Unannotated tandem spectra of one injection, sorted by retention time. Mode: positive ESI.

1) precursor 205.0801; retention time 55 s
strong (>30%): 118.0409 143.0509 144.0588 146.0384
medium (5-30%): 91.0273 115.0299 117.0344 119.0441 130.0427 132.0580 142.0425 147.0426 159.0714 170.0406 188.0524
weak (<5%): 145.0621 155.0396

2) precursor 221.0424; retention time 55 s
strong (>30%): 108.0426 185.0635 186.0713
medium (5-30%): 107.0365 159.0618 169.0441 170.0535 187.0742 221.0427
weak (<5%): 81.0305 109.0476 120.0550

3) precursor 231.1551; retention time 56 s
strong (>30%): 72.0520 86.0689 116.0469
medium (5-30%): 70.0368 87.0725
weak (<5%): 185.1485

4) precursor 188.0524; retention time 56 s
strong (>30%): 115.0298 118.0412 143.0508 144.0589
medium (5-30%): 91.0279 116.0339 117.0339 119.0449 127.0291 142.0427 146.0393 170.0397
weak (<5%): 145.0620 147.0394 155.0400

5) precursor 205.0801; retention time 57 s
strong (>30%): 118.0409 143.0515 144.0589 146.0386
medium (5-30%): 91.0282 115.0301 117.0354 119.0446 130.0424 132.0574 142.0426 147.0420 155.0400 159.0709 170.0413 188.0519
weak (<5%): 145.0628

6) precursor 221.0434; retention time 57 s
strong (>30%): 108.0433 185.0629 186.0710
medium (5-30%): 107.0346 169.0428 170.0527 187.0761 221.0415
weak (<5%): 79.0018 168.0351

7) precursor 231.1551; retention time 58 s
strong (>30%): 70.0365 86.0692 116.0462
medium (5-30%): 69.0412 72.0512 87.0707
weak (<5%): 84.9273 117.0498

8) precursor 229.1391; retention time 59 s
strong (>30%): 86.0691 116.0466
medium (5-30%): 70.0368
weak (<5%): 84.9320 163.9234

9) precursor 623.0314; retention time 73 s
strong (>30%): 540.0046 623.0318
medium (5-30%): 331.9437 351.9492 393.9644 413.9703 415.9664 455.9830 475.9898 477.9853 541.0093 558.0145
weak (<5%): 353.9465 395.9599 457.9770 478.9872

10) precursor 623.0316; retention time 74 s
strong (>30%): 540.0040 623.0317
medium (5-30%): 289.9293 331.9458 351.9508 393.9628 413.9704 415.9647 455.9819 475.9884 477.9845 541.0070 558.0154
weak (<5%): 269.9239 291.9269 395.9605 457.9789

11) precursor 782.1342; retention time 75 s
strong (>30%): 144.0587
medium (5-30%): 145.0619 161.0866 622.0311
weak (<5%): 143.0513 175.0134

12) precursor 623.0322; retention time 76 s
strong (>30%): 477.9849 540.0036 623.0312
medium (5-30%): 289.9315 331.9435 351.9530 393.9643 413.9710 415.9659 455.9836 475.9887 541.0073 558.0164
weak (<5%): 291.9286 353.9465 457.9779

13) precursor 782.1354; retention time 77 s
strong (>30%): 144.0598
medium (5-30%): 145.0621 161.0867 622.0297

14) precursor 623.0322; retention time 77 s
strong (>30%): 540.0038 623.0311
medium (5-30%): 289.9319 331.9459 351.9491 393.9635 413.9704 415.9660 455.9835 475.9902 477.9848 541.0072 558.0164
weak (<5%): 287.9351 290.9174 353.9458 457.9793

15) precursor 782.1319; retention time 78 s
strong (>30%): 144.0593
medium (5-30%): 145.0612 161.0863 622.0280
weak (<5%): 162.0917 623.0441

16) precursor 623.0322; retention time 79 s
strong (>30%): 540.0040 623.0318
medium (5-30%): 289.9350 331.9464 351.9518 393.9640 413.9694 415.9667 455.9835 457.9799 475.9892 477.9862 541.0053 558.0154
weak (<5%): 269.9224 290.9147 291.9270 373.9547

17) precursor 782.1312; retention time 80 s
strong (>30%): 144.0591 622.0275
medium (5-30%): 145.0628 161.0867
weak (<5%): 623.0247

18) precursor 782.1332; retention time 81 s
strong (>30%): 144.0593
medium (5-30%): 143.0285 145.0610 161.0851 622.0281 634.9226

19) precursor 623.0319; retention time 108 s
strong (>30%): 477.9864 540.0045 623.0322
medium (5-30%): 289.9310 331.9442 351.9521 393.9644 413.9724 415.9668 455.9823 475.9900 541.0073 558.0152
weak (<5%): 269.9229 329.9491 333.9430 353.9460 457.9788 478.9880

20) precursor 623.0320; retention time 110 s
strong (>30%): 540.0032 623.0323
medium (5-30%): 331.9446 351.9524 393.9637 413.9708 415.9684 455.9824 475.9887 477.9852 541.0090 558.0146
weak (<5%): 269.9240 289.9310 290.9161 457.9781

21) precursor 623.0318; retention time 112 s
strong (>30%): 477.9869 540.0038 623.0319
medium (5-30%): 289.9317 331.9454 351.9487 393.9646 413.9705 415.9684 455.9820 475.9887 541.0076 558.0166
weak (<5%): 125.9678 333.9369 352.9375 395.9610 457.9806

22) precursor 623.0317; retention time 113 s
strong (>30%): 477.9862 540.0040 623.0312
medium (5-30%): 289.9296 331.9445 351.9495 393.9640 413.9695 415.9670 455.9833 457.9788 475.9878 541.0049 558.0155
weak (<5%): 269.9243 311.9377 333.9384 373.9549 559.0203

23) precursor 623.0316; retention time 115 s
strong (>30%): 540.0030 623.0317
medium (5-30%): 289.9286 331.9450 351.9501 393.9643 413.9685 415.9645 455.9827 475.9895 477.9842 541.0063 558.0150
weak (<5%): 290.9156 329.9467 373.9577 395.9588 457.9803

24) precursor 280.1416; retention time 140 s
strong (>30%): 119.0246 123.0208 147.0229 150.0712 165.0333
medium (5-30%): 95.0225 105.0488 135.0439 145.0436 185.0797 189.0714 216.1228 234.1332
weak (<5%): 100.9660 103.0288 117.0446 120.0268 157.0792 190.0698

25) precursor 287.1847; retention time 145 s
strong (>30%): 128.0842
medium (5-30%): 108.0565 110.0713 129.0882 170.0758
weak (<5%): 143.0952 171.0792 216.0823

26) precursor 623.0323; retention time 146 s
strong (>30%): 477.9856 540.0039 558.0144 623.0310
medium (5-30%): 269.9247 289.9323 331.9429 351.9521 393.9624 413.9701 415.9678 455.9826 475.9901 541.0051
weak (<5%): 290.9165 291.9287 457.9783 478.9894

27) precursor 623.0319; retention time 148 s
strong (>30%): 540.0037 623.0320
medium (5-30%): 289.9329 331.9421 351.9520 393.9641 413.9690 415.9643 455.9842 475.9895 477.9855 541.0063 558.0154
weak (<5%): 269.9247 353.9476 478.9839

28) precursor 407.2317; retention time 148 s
strong (>30%): 164.0871 230.1228 323.1863
medium (5-30%): 86.0684 128.0199 148.9901 165.0851 168.0838 194.1008 196.1121 210.0953 212.1126 231.1283 245.1696 246.1788 255.1579 258.1169 276.1349 277.1777 305.1733 324.1875 353.2015 354.2022 371.2101 372.2122 389.2225

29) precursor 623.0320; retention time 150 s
strong (>30%): 477.9846 540.0040 623.0315
medium (5-30%): 331.9444 351.9537 393.9648 395.9592 413.9718 415.9681 455.9841 475.9886 541.0021 558.0167
weak (<5%): 269.9235 329.9466 457.9827 478.9857

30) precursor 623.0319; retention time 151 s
strong (>30%): 477.9849 540.0035 623.0325
medium (5-30%): 269.9239 289.9342 331.9456 351.9503 353.9497 393.9637 413.9713 415.9664 455.9836 457.9791 475.9890 541.0057 558.0151
weak (<5%): 311.9376 329.9465 478.9843

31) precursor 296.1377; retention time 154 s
strong (>30%): 119.0253 123.0207 147.0219 165.0338 250.1300
medium (5-30%): 91.0269 95.0225 101.0340 104.0284 107.0230 120.0562 121.0408 124.0216 130.9810 135.0468 148.9941 149.0613 150.0703 162.0720 167.0029 201.0738 204.1200 232.1180
weak (<5%): 134.0759 137.0341 251.1342 280.1180 296.1336

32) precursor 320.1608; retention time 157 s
strong (>30%): 136.0398 176.0887
medium (5-30%): 119.0506 120.0569 146.0965 158.0799 177.0938 276.1357 320.1609
weak (<5%): 128.0841 178.0948 187.1305 200.9812

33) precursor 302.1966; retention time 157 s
strong (>30%): 142.1005 159.0709
medium (5-30%): 72.0505 124.0872 132.0588 132.0786 143.0996 170.0392 211.0161 229.0208 247.0334
weak (<5%): 70.0371 74.0314 117.0319 145.0043 150.9861 160.0767 171.0564

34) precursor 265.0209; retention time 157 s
strong (>30%): 178.0062 204.9957 206.0029 221.0270 221.9987 265.0208
medium (5-30%): 68.9688 79.0271 93.0077 94.0112 110.0123 111.0150 122.0066 134.0133 135.9929 151.0198 155.0573 161.0016 162.0105 171.0640 182.0411 207.0083 219.0127 222.0305 223.0050 231.1207 247.0115 249.9947

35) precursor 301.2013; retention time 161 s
strong (>30%): 142.1009
medium (5-30%): 84.0526 100.0493 144.0802
weak (<5%): 86.0329 87.0385 114.0301 116.0455

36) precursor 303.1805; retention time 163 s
strong (>30%): 84.0538 144.0809
medium (5-30%): 142.1015 213.0633 246.0633
weak (<5%): 116.0487 148.9930

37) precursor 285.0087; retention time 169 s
strong (>30%): 92.0228 108.0195 155.9907
medium (5-30%): 93.0260 109.0232 110.0351 129.9934
weak (<5%): 65.0088 156.9939 157.9880

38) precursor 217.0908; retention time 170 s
strong (>30%): 83.0214 111.0195 155.0488 173.0616
medium (5-30%): 99.0202 101.0347 113.0351 127.0516 156.0521 217.0910
weak (<5%): 137.0354

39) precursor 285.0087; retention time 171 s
strong (>30%): 92.0230 108.0194 155.9904
medium (5-30%): 105.0471 109.0221 110.0354 183.0481
weak (<5%): 65.0093 79.0255 93.0439 120.0344 129.9927 157.0325 157.9915 165.0439 173.0157 197.0304 283.1682 285.0110

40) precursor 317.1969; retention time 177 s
strong (>30%): 158.0967
medium (5-30%): 98.0704 159.1005 270.1913
weak (<5%): 90.0272 144.0581 159.0716

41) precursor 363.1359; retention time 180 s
strong (>30%): 136.0398
medium (5-30%): 131.0625 137.0220 143.0650 145.0789 157.0809 159.0583 173.0428 175.0939 181.0822 187.0559 197.0806 203.0495 213.0764 215.0503 217.1062 225.1127 227.0919 227.1263 237.1101 241.1088 253.1080 255.1245 271.1208 283.1187 301.1319 329.1277 347.1391

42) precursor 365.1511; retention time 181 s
strong (>30%): 136.0394 143.0640 155.0650 159.0589 171.0602 185.0788 197.1140 225.1109 237.1126 243.1244 253.1096 255.1243 271.1213 283.1194 301.1322 329.1311 347.1396
medium (5-30%): 159.0944 173.0385 175.0559 197.0778 199.0576 201.1108 213.0759 213.1097 265.1090 348.1432 365.1520

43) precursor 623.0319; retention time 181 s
strong (>30%): 540.0040 623.0314
medium (5-30%): 331.9437 351.9509 353.9450 393.9617 413.9705 415.9661 455.9811 457.9763 475.9887 477.9865 541.0058 558.0153
weak (<5%): 125.9677 274.9172

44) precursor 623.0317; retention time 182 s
strong (>30%): 477.9846 540.0045 558.0146 623.0314
medium (5-30%): 331.9435 351.9511 393.9631 413.9710 415.9664 455.9822 475.9883 541.0049
weak (<5%): 269.9240 289.9310 291.9269 311.9357 457.9779

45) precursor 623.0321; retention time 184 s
strong (>30%): 477.9842 540.0029 623.0319
medium (5-30%): 331.9449 351.9515 393.9633 413.9714 415.9669 455.9818 457.9775 475.9905 541.0081 558.0148
weak (<5%): 125.9693 269.9240 289.9326 291.9282 329.9471 353.9471

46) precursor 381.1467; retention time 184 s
strong (>30%): 203.0522 203.0898 239.0928 257.1036
medium (5-30%): 94.9866 135.0575 145.0414 149.0024 157.0441 157.0810 159.0968 171.0962 173.0393 175.0922 187.0570 187.0937 199.0937 204.0928 211.0962 215.0902 229.1057 245.1019 261.0984 271.1195 285.1003 289.1310 299.1156 303.1120

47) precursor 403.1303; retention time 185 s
strong (>30%): 378.1840 403.1292
medium (5-30%): 114.0296 141.0793 149.0729 203.0509 212.0760 228.1033 253.0952 386.1457 388.1673
weak (<5%): 120.0548 183.0995 265.1378

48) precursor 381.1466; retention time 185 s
strong (>30%): 203.0537 203.0897 239.0924 257.1042 303.1131
medium (5-30%): 105.0458 131.0622 135.0586 145.0427 149.0011 159.0948 171.0616 171.0966 173.0390 175.0911 191.0510 199.0949 211.0943 215.0901 229.1075 235.1157 243.0844 261.0995 271.1232 275.1158 281.1054 285.1000 317.1275

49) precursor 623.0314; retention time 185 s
strong (>30%): 477.9860 540.0031 623.0322
medium (5-30%): 331.9436 393.9653 413.9707 415.9655 455.9822 457.9795 475.9892 541.0057 558.0149
weak (<5%): 289.9307 351.9535 353.9492 395.9579

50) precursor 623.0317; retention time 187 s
strong (>30%): 477.9845 540.0046 623.0318
medium (5-30%): 289.9334 331.9449 351.9505 352.2112 393.9619 413.9701 415.9687 455.9807 457.9773 475.9892 541.0026 558.0152
weak (<5%): 269.9252 395.9627

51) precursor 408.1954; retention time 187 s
strong (>30%): 390.1844 408.1947
medium (5-30%): 131.0110 286.1684 362.1892 391.1871
weak (<5%): 132.0445 174.0728 175.0895 234.0600 252.0717 258.1674 260.1516 392.1874

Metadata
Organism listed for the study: Several mushrooms species
Acquired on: impact HD
Study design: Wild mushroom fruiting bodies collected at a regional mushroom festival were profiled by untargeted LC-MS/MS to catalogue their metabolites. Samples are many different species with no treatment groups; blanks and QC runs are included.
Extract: methanol
Setting: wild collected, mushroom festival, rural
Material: mushroom fruiting body tissue
Project: Mount Pisgah Mushrooms 2019 Samples
Repository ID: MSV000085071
